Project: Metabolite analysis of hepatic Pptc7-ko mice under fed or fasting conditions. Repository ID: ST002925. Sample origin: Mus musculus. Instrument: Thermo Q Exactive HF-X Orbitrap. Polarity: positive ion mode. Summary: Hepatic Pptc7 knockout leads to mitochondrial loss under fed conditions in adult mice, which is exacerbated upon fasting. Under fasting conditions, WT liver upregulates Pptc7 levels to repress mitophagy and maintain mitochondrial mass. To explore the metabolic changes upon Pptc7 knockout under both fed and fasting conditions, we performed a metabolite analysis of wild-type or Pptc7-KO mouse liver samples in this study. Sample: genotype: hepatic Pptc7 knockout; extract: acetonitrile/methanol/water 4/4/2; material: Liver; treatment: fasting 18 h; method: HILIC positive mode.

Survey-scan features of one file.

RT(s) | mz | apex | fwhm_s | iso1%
721 | 724.8011 | 1.6e6 | 4 | 14
721 | 250.8838 | 1.0e6 | 12 | -
721 | 666.7585 | 5.9e5 | 5 | -
721 | 122.9245 | 5.9e5 | 9 | -
721 | 822.7781 | 5.9e5 | 5 | -
721 | 568.7816 | 5.1e5 | 4 | -
721 | 799.3853 | 5.0e5 | 7 | 40
721 | 486.8370 | 4.7e5 | 5 | -
721 | 220.9011 | 4.5e5 | 7 | -
721 | 824.7766 | 4.2e5 | 4 | -
721 | 629.8001 | 3.7e5 | 5 | 54
721 | 312.8264 | 3.7e5 | 9 | -
721 | 446.7822 | 3.3e5 | 11 | 19
721 | 764.7374 | 3.2e5 | 5 | -
721 | 235.1507 | 2.7e5 | 6 | -
721 | 290.8831 | 3.3e6 | 7 | 6
721 | 610.8504 | 2.6e6 | 7 | 14
721 | 372.8286 | 2.3e6 | 5 | 6
721 | 336.8891 | 2.2e6 | 5 | 6
721 | 514.8718 | 1.8e6 | 7 | 12
721 | 238.9129 | 1.7e6 | 7 | 6
721 | 310.8283 | 1.2e6 | 10 | -
721 | 140.9362 | 1.1e6 | 9 | -
721 | 112.8959 | 1.1e6 | 8 | -
721 | 470.8055 | 1.0e6 | 6 | 10
721 | 335.8678 | 1.0e6 | 7 | 29
721 | 334.8730 | 8.7e5 | 7 | -
721 | 532.8442 | 8.0e5 | 5 | 14
721 | 484.7933 | 7.2e5 | 6 | 13
721 | 434.8664 | 7.0e5 | 5 | -
721 | 433.8449 | 6.3e5 | 5 | 17
721 | 544.7601 | 5.4e5 | 6 | 20
721 | 630.8253 | 5.2e5 | 5 | 16
721 | 531.8228 | 4.6e5 | 5 | 45
721 | 506.7823 | 4.5e5 | 6 | -
721 | 392.9058 | 4.0e5 | 9 | -
721 | 530.8264 | 3.8e5 | 5 | -
721 | 668.7587 | 3.7e5 | 4 | -
721 | 582.7159 | 3.6e5 | 6 | -
721 | 680.7466 | 3.6e5 | 4 | -
721 | 308.8493 | 3.5e5 | 7 | -
721 | 192.9063 | 3.4e5 | 9 | -
721 | 348.7842 | 3.3e5 | 9 | -
721 | 137.3331 | 3.3e5 | 4 | -
721 | 604.7573 | 3.3e5 | 5 | -
721 | 410.8032 | 3.3e5 | 5 | -
721 | 136.5485 | 3.2e5 | 3 | -
721 | 348.8064 | 3.2e5 | 12 | -
721 | 114.8928 | 3.1e5 | 13 | -
721 | 650.7852 | 3.0e5 | 8 | -
721 | 642.7380 | 2.8e5 | 5 | -
721 | 122.9644 | 2.7e5 | 9 | -
722 | 708.8272 | 8.3e5 | 7 | 16
722 | 318.8782 | 6.2e5 | 7 | -
722 | 582.7705 | 4.5e5 | 6 | -
722 | 806.8041 | 4.3e5 | 7 | 21
722 | 552.8083 | 3.8e5 | 8 | -
722 | 294.9291 | 3.5e5 | 13 | -
722 | 367.0664 | 3.1e5 | 5 | -
723 | 81.9883 | 1.8e6 | 3 | -
723 | 141.9126 | 6.0e5 | 13 | -
723 | 516.8700 | 3.0e5 | 7 | -
724 | 291.1545 | 8.8e5 | 5 | 16
724 | 329.1104 | 5.6e5 | 5 | -
725 | 214.0837 | 2.4e6 | 4 | 7
725 | 594.8766 | 2.3e6 | 4 | 17
725 | 81.9883 | 1.6e6 | 5 | -
725 | 356.8549 | 1.2e6 | 8 | -
725 | 692.8535 | 7.6e5 | 4 | -
725 | 676.8796 | 6.6e5 | 5 | 18
725 | 454.8314 | 5.3e5 | 8 | -
725 | 320.9151 | 4.8e5 | 5 | -
725 | 294.8545 | 4.5e5 | 10 | -
725 | 694.8522 | 3.8e5 | 4 | -
725 | 774.8563 | 3.6e5 | 4 | -
725 | 536.8347 | 3.3e5 | 4 | -
725 | 358.8528 | 3.2e5 | 8 | -
725 | 418.8928 | 3.1e5 | 7 | -
725 | 790.8297 | 3.0e5 | 5 | -
725 | 392.8316 | 3.0e5 | 10 | -
725 | 417.8712 | 3.0e5 | 5 | -
725 | 634.8113 | 2.7e5 | 5 | -
725 | 274.9091 | 1.9e6 | 6 | 5
725 | 578.9027 | 1.7e6 | 5 | 16
725 | 319.8942 | 6.1e5 | 6 | 15
725 | 137.0438 | 4.7e5 | 5 | -
727 | 196.8776 | 1.8e6 | 7 | -
727 | 176.1279 | 1.0e6 | 6 | 11
727 | 438.8576 | 4.9e5 | 5 | -
727 | 198.8757 | 2.9e5 | 6 | -
727 | 562.9289 | 2.0e6 | 5 | 13
727 | 340.8809 | 1.3e6 | 5 | -
727 | 660.9055 | 7.6e5 | 5 | 16
727 | 520.8606 | 4.2e5 | 3 | -
727 | 221.9173 | 3.7e5 | 7 | -
727 | 342.8786 | 3.0e5 | 5 | -
728 | 258.9354 | 2.0e6 | 6 | 5
728 | 158.9218 | 1.7e6 | 9 | -
728 | 161.9926 | 1.2e6 | 10 | -
728 | 644.9318 | 8.7e5 | 6 | 19
728 | 422.8838 | 7.1e5 | 5 | -
728 | 278.8805 | 5.8e5 | 5 | -
728 | 504.8868 | 5.1e5 | 5 | -
728 | 586.8896 | 4.5e5 | 5 | -
728 | 303.9204 | 4.5e5 | 6 | -
728 | 602.8638 | 3.2e5 | 3 | -
728 | 742.9086 | 3.2e5 | 5 | -
728 | 324.9069 | 2.1e6 | 6 | 7
728 | 123.9408 | 7.1e5 | 13 | -
729 | 546.9550 | 2.8e6 | 7 | 13
729 | 180.9037 | 1.9e6 | 10 | -
729 | 78.9562 | 1.6e6 | 5 | -
729 | 628.9579 | 1.4e6 | 7 | -
729 | 488.9129 | 6.4e5 | 8 | -
729 | 201.9334 | 6.2e5 | 13 | -
729 | 726.9350 | 4.8e5 | 6 | -
729 | 668.8924 | 3.0e5 | 6 | -
729 | 360.8834 | 3.0e5 | 6 | -
730 | 242.9615 | 3.0e6 | 10 | -
730 | 262.9066 | 7.9e5 | 9 | -
730 | 570.9158 | 5.8e5 | 8 | 12
730 | 205.9436 | 5.0e5 | 10 | -
730 | 270.9561 | 2.9e5 | 8 | -
730 | 185.9595 | 2.9e5 | 6 | -
730 | 184.0942 | 2.7e5 | 10 | -
730 | 792.9630 | 2.7e5 | 8 | -
731 | 406.9099 | 7.9e5 | 8 | -
731 | 710.9608 | 5.8e5 | 6 | 19
731 | 344.9097 | 3.4e5 | 8 | -
731 | 308.9330 | 2.9e6 | 8 | 6
731 | 612.9839 | 2.0e6 | 7 | 16
731 | 390.9359 | 1.5e6 | 7 | -
731 | 694.9869 | 1.0e6 | 6 | 24
731 | 287.9463 | 7.2e5 | 8 | -
731 | 636.9452 | 5.9e5 | 6 | -
731 | 796.5236 | 5.7e5 | 5 | 49
731 | 369.9493 | 3.9e5 | 7 | -
731 | 652.9184 | 3.9e5 | 7 | -
731 | 718.9481 | 3.8e5 | 5 | -
731 | 136.0480 | 3.4e5 | 9 | -
731 | 780.5501 | 3.3e5 | 3 | -
731 | 266.9226 | 3.2e5 | 10 | 25
731 | 800.9509 | 2.8e5 | 5 | -
731 | 858.9927 | 2.7e5 | 5 | 25
732 | 597.0100 | 3.4e6 | 5 | 15
732 | 228.0215 | 2.5e6 | 7 | 8
732 | 142.9479 | 2.0e6 | 10 | -
732 | 679.0129 | 1.5e6 | 5 | 22
732 | 472.9391 | 1.0e6 | 7 | -
732 | 554.9420 | 9.5e5 | 7 | 21
732 | 271.9724 | 9.3e5 | 7 | -
732 | 761.0154 | 8.6e5 | 5 | 15
732 | 620.9711 | 7.4e5 | 6 | 15
732 | 254.9824 | 5.5e5 | 7 | -
732 | 776.9897 | 5.3e5 | 6 | 18
732 | 146.9253 | 4.6e5 | 11 | -
732 | 328.9356 | 3.5e5 | 7 | -
732 | 843.0187 | 3.4e5 | 5 | 22
732 | 250.9486 | 3.3e5 | 6 | -
732 | 286.9512 | 2.9e5 | 7 | -
732 | 702.9741 | 4.1e5 | 5 | -
733 | 164.9298 | 2.1e6 | 8 | -
733 | 114.0664 | 1.0e6 | 26 | -
733 | 107.9670 | 9.9e5 | 9 | -
734 | 374.9621 | 1.8e6 | 7 | 12
734 | 456.9651 | 1.3e6 | 5 | 12
734 | 538.9683 | 1.1e6 | 5 | 13
734 | 685.4345 | 8.8e5 | 9 | 44
734 | 183.9744 | 8.8e5 | 10 | -
734 | 246.9327 | 7.6e5 | 7 | -
734 | 189.9696 | 6.8e5 | 7 | -
734 | 148.9932 | 5.5e5 | 9 | -
734 | 168.0993 | 3.9e5 | 6 | -
734 | 270.9773 | 3.6e5 | 7 | -
734 | 451.9524 | 3.3e5 | 5 | -
734 | 353.9753 | 3.2e5 | 7 | -
734 | 344.9839 | 3.5e5 | 10 | -
734 | 426.9868 | 2.7e5 | 7 | -
735 | 780.5499 | 3.9e5 | 4 | 43
735 | 796.5234 | 3.3e5 | 6 | 46
735 | 262.9813 | 3.0e5 | 14 | -
738 | 94.9300 | 5.4e5 | 9 | -
743 | 389.1314 | 8.8e5 | 5 | 15
746 | 223.0744 | 1.0e6 | 8 | 6
747 | 101.0713 | 4.3e5 | 12 | -
748 | 276.1550 | 3.2e5 | 6 | 12
748 | 106.0865 | 7.0e5 | 13 | -
748 | 124.0869 | 6.2e5 | 19 | -
748 | 138.0579 | 4.6e5 | 16 | -
748 | 110.0715 | 4.3e5 | 22 | -
749 | 86.9091 | 2.7e6 | 13 | -
749 | 125.9378 | 6.4e5 | 11 | -
749 | 293.0563 | 3.5e5 | 4 | -
750 | 74.0970 | 1.1e6 | 18 | -
750 | 277.0825 | 7.5e5 | 5 | -
752 | 225.2070 | 5.5e5 | 135 | -
752 | 130.1590 | 3.3e5 | 237 | -
753 | 118.1228 | 5.0e5 | 316 | -
753 | 219.1337 | 3.2e5 | 4 | -
753 | 126.0219 | 3.8e5 | 19 | -
754 | 780.5500 | 6.5e5 | 5 | 41
754 | 796.5229 | 4.6e5 | 3 | 45
754 | 169.9854 | 4.2e5 | 5 | -
754 | 185.9591 | 3.9e5 | 5 | -
754 | 201.9335 | 3.5e5 | 13 | -
755 | 276.1912 | 4.3e5 | 7 | -
755 | 161.1301 | 2.7e6 | 10 | -
755 | 101.0600 | 2.1e6 | 10 | 7
755 | 182.1147 | 9.5e5 | 9 | -
755 | 134.1175 | 6.9e5 | 201 | -
755 | 222.0046 | 3.7e5 | 61 | -
755 | 680.4792 | 3.7e5 | 34 | 44
755 | 288.2891 | 3.2e5 | 360 | -
756 | 181.0281 | 2.0e6 | 545 | 7
756 | 79.9902 | 2.0e6 | 16 | -
756 | 159.6376 | 7.1e5 | 4 | -
756 | 160.6306 | 7.0e5 | 5 | -
757 | 160.0041 | 6.3e5 | 9 | -
758 | 335.0632 | 6.6e5 | 5 | -
759 | 663.4528 | 1.5e6 | 122 | 50
759 | 222.0546 | 5.0e5 | 276 | -
759 | 186.0521 | 3.3e5 | 5 | -
759 | 81.0453 | 2.8e5 | 232 | -
761 | 90.0918 | 4.0e5 | 24 | -
761 | 272.0171 | 3.1e5 | 121 | -
762 | 74.0606 | 5.6e5 | 31 | -
762 | 101.0712 | 4.8e5 | 10 | -
763 | 241.1291 | 3.9e5 | 7 | -
763 | 781.5539 | 2.7e5 | 3 | -
764 | 111.0919 | 3.1e5 | 43 | -
764 | 274.2735 | 5.4e5 | 257 | 20
765 | 721.5059 | 5.0e5 | 68 | 56
765 | 230.2475 | 3.8e5 | 239 | 19
767 | 138.0579 | 9.0e5 | 9 | -
769 | 74.0606 | 4.8e5 | 9 | -
770 | 138.0579 | 9.7e5 | 3 | -
770 | 124.0870 | 6.7e5 | 263 | -
770 | 128.9535 | 4.0e5 | 11 | -
771 | 101.0713 | 5.4e5 | 274 | -
774 | 780.5500 | 2.6e5 | 5 | 41
775 | 100.0873 | 3.2e6 | 135 | -
775 | 185.9900 | 1.2e6 | 5 | -
775 | 205.0346 | 8.7e5 | 4 | 3
775 | 283.0449 | 8.4e5 | 4 | -
775 | 305.0268 | 4.4e5 | 4 | -
775 | 201.9638 | 4.2e5 | 5 | -
775 | 179.9820 | 3.7e5 | 4 | -
775 | 327.0087 | 2.6e5 | 4 | -
776 | 162.1122 | 2.3e6 | 94 | -
776 | 205.1179 | 3.0e5 | 5 | -
778 | 106.0865 | 8.8e5 | 288 | -
779 | 74.0606 | 5.3e5 | 264 | 4
779 | 126.0219 | 3.8e5 | 24 | -
784 | 95.0608 | 7.8e5 | 24 | 6
784 | 112.0871 | 3.1e6 | 20 | -
785 | 156.0419 | 9.2e5 | 6 | 3
789 | 111.0555 | 5.2e5 | 135 | -
792 | 170.0922 | 6.8e5 | 75 | -
793 | 425.0437 | 7.9e5 | 8 | 11
797 | 110.0715 | 1.1e6 | 118 | 7
797 | 90.0554 | 2.7e5 | 73 | -
800 | 780.5502 | 3.5e5 | 3 | 44
803 | 169.9856 | 9.6e5 | 3 | -
803 | 191.0400 | 2.9e5 | 6 | -
803 | 196.0731 | 3.9e5 | 7 | 7
806 | 780.5505 | 5.6e5 | 3 | 43
808 | 185.9595 | 3.9e5 | 5 | -
809 | 404.1745 | 7.0e5 | 9 | 24
809 | 249.0631 | 8.0e5 | 7 | 10
818 | 169.9856 | 6.8e5 | 3 | -
821 | 88.0762 | 3.4e6 | 381 | -
821 | 108.0559 | 3.2e5 | 140 | -
823 | 780.5502 | 2.7e5 | 3 | 54
833 | 104.1073 | 1.7e6 | 61 | -
833 | 169.9856 | 9.4e5 | 3 | -
833 | 185.9596 | 5.7e5 | 3 | -
833 | 201.9335 | 3.4e5 | 3 | -
834 | 233.1493 | 2.5e6 | 5 | 11
834 | 144.1018 | 4.3e5 | 5 | 8
835 | 194.0575 | 8.1e5 | 7 | 6
836 | 96.0448 | 3.0e5 | 83 | -
840 | 169.9856 | 6.4e5 | 3 | -
842 | 345.0775 | 3.9e5 | 9 | 12
851 | 246.1558 | 5.1e5 | 6 | 7
861 | 102.0917 | 1.4e6 | 8 | 5
861 | 120.1020 | 6.6e5 | 9 | 5
861 | 284.0322 | 3.9e5 | 7 | -
861 | 222.0289 | 3.1e5 | 7 | -
878 | 298.0964 | 3.4e5 | 16 | 13
878 | 250.0931 | 3.2e5 | 17 | -
880 | 203.1388 | 3.6e5 | 9 | -
892 | 375.2232 | 5.1e5 | 6 | 19
898 | 132.0767 | 1.6e6 | 150 | 5
898 | 126.0220 | 8.2e5 | 173 | -
898 | 204.1228 | 8.0e5 | 3 | 9
898 | 140.0680 | 3.8e5 | 3 | -
904 | 218.1496 | 1.2e6 | 7 | 10
907 | 232.1400 | 4.6e5 | 7 | 9
912 | 295.1495 | 5.9e5 | 15 | 13
920 | 242.6415 | 1.4e6 | 14 | 23
920 | 484.2759 | 1.3e6 | 14 | 27
923 | 357.1221 | 1.7e6 | 17 | -
928 | 177.1231 | 2.0e6 | 34 | -
965 | 139.0575 | 2.7e5 | 6 | -
967 | 96.0448 | 3.4e5 | 128 | -
969 | 72.0814 | 3.3e5 | 295 | -
970 | 111.0919 | 2.9e5 | 195 | -
971 | 139.0575 | 2.7e5 | 4 | -
971 | 204.1340 | 7.1e5 | 9 | 9
971 | 221.1492 | 4.3e5 | 9 | 8
971 | 204.1472 | 3.3e5 | 13 | -
976 | 139.0575 | 2.7e5 | 6 | -
981 | 139.0575 | 2.7e5 | 6 | -
989 | 139.0575 | 2.8e5 | 5 | -
990 | 309.1650 | 5.9e5 | 15 | 13
990 | 190.1183 | 4.0e5 | 9 | 8
998 | 272.1711 | 4.7e5 | 9 | 11
1004 | 144.9820 | 8.7e5 | 365 | 5
1008 | 175.1187 | 9.3e5 | 9 | 6
1011 | 139.0575 | 3.3e5 | 23 | -
1013 | 107.9670 | 6.7e5 | 172 | -
1016 | 147.1125 | 6.1e5 | 12 | 7
1016 | 174.1234 | 3.2e5 | 14 | 7
1021 | 139.0575 | 3.3e5 | 7 | -
1028 | 128.1069 | 3.2e5 | 11 | 8
1028 | 139.0575 | 2.8e5 | 4 | -
1032 | 139.0575 | 3.0e5 | 13 | -
1037 | 90.0918 | 5.1e5 | 280 | -
1037 | 100.0760 | 3.8e5 | 4 | -
1037 | 111.0919 | 3.3e5 | 68 | -
1037 | 72.0813 | 3.2e5 | 10 | -
1039 | 148.1099 | 3.1e5 | 9 | 11
1039 | 70.0657 | 3.3e6 | 10 | 5
1039 | 134.1003 | 2.5e6 | 10 | 2
1039 | 102.0916 | 2.1e6 | 10 | 5
1039 | 99.0920 | 1.6e6 | 10 | 6
1039 | 129.1022 | 9.3e5 | 11 | 6
1039 | 191.0763 | 5.4e5 | 8 | -
1039 | 100.0760 | 4.7e5 | 8 | -
1039 | 134.0941 | 3.5e5 | 10 | -
1039 | 85.0652 | 2.7e5 | 8 | -
1040 | 101.0713 | 4.3e5 | 47 | -
1041 | 85.0765 | 7.6e5 | 11 | 6
1048 | 139.0575 | 2.9e5 | 3 | -
1062 | 96.0448 | 3.8e5 | 111 | 8
1064 | 102.0553 | 1.1e6 | 21 | 5
1067 | 164.0737 | 2.2e6 | 20 | -
1077 | 139.0575 | 3.5e5 | 35 | -
1083 | 111.0919 | 2.7e5 | 44 | -
1084 | 84.0813 | 1.1e6 | 13 | 6
1084 | 130.0862 | 2.3e6 | 12 | 6
1084 | 98.0968 | 6.9e5 | 11 | -
1084 | 113.1075 | 4.2e5 | 31 | 8
1085 | 116.1071 | 4.3e5 | 21 | 8
1090 | 120.0112 | 2.9e5 | 298 | -
1118 | 96.0447 | 4.4e5 | 39 | -
1118 | 139.0575 | 3.5e5 | 37 | -
1120 | 118.1227 | 3.1e5 | 70 | -
1120 | 123.5943 | 7.5e5 | 10 | -
1120 | 206.0771 | 2.8e5 | 291 | -
1121 | 247.1779 | 4.9e5 | 13 | -
1121 | 101.0712 | 2.6e5 | 41 | -
1122 | 74.0606 | 4.5e5 | 87 | -
1122 | 96.0447 | 4.0e5 | 3 | -
1122 | 120.0112 | 3.2e5 | 9 | -
1135 | 205.1544 | 1.1e6 | 22 | 9
1147 | 139.0612 | 2.7e5 | 372 | -
1157 | 260.1964 | 5.0e5 | 16 | 12
1158 | 357.2489 | 1.1e6 | 27 | 18
1158 | 216.0351 | 4.3e5 | 230 | -
1165 | 144.1017 | 1.5e6 | 13 | 8
1165 | 179.1281 | 8.9e5 | 28 | 19
1165 | 72.0813 | 5.8e5 | 138 | -
1175 | 165.0507 | 1.8e6 | 288 | -
1180 | 104.1073 | 2.1e6 | 4 | -
1180 | 118.0864 | 1.4e6 | 85 | 5
1180 | 132.0767 | 7.4e5 | 34 | -
1180 | 136.0480 | 7.2e5 | 7 | 4
1180 | 126.0219 | 6.1e5 | 17 | -
1180 | 86.0969 | 5.2e5 | 7 | -
1180 | 146.0809 | 3.3e5 | 199 | 8
1182 | 139.0575 | 4.0e5 | 127 | -
1182 | 120.0112 | 3.2e5 | 158 | -
1193 | 120.0476 | 2.4e6 | 433 | -
1196 | 126.0549 | 3.9e5 | 177 | -
1202 | 74.0606 | 4.3e5 | 105 | -
1203 | 202.9689 | 6.7e5 | 89 | -
1203 | 167.0482 | 2.9e5 | 286 | -
1203 | 175.1438 | 1.3e6 | 20 | 8
1227 | 284.9718 | 5.0e5 | 48 | -
1228 | 140.0547 | 2.8e5 | 372 | -
1228 | 212.0194 | 2.7e5 | 372 | -
1230 | 104.1073 | 2.1e6 | 34 | 6
1230 | 90.0918 | 8.3e5 | 226 | 4
1230 | 140.0679 | 6.4e5 | 24 | -
1230 | 120.9663 | 4.3e5 | 120 | -
1230 | 156.0419 | 2.7e5 | 15 | -
1236 | 130.0862 | 4.9e5 | 32 | -
1239 | 274.9311 | 9.4e5 | 74 | -
1246 | 352.9084 | 8.0e5 | 90 | -
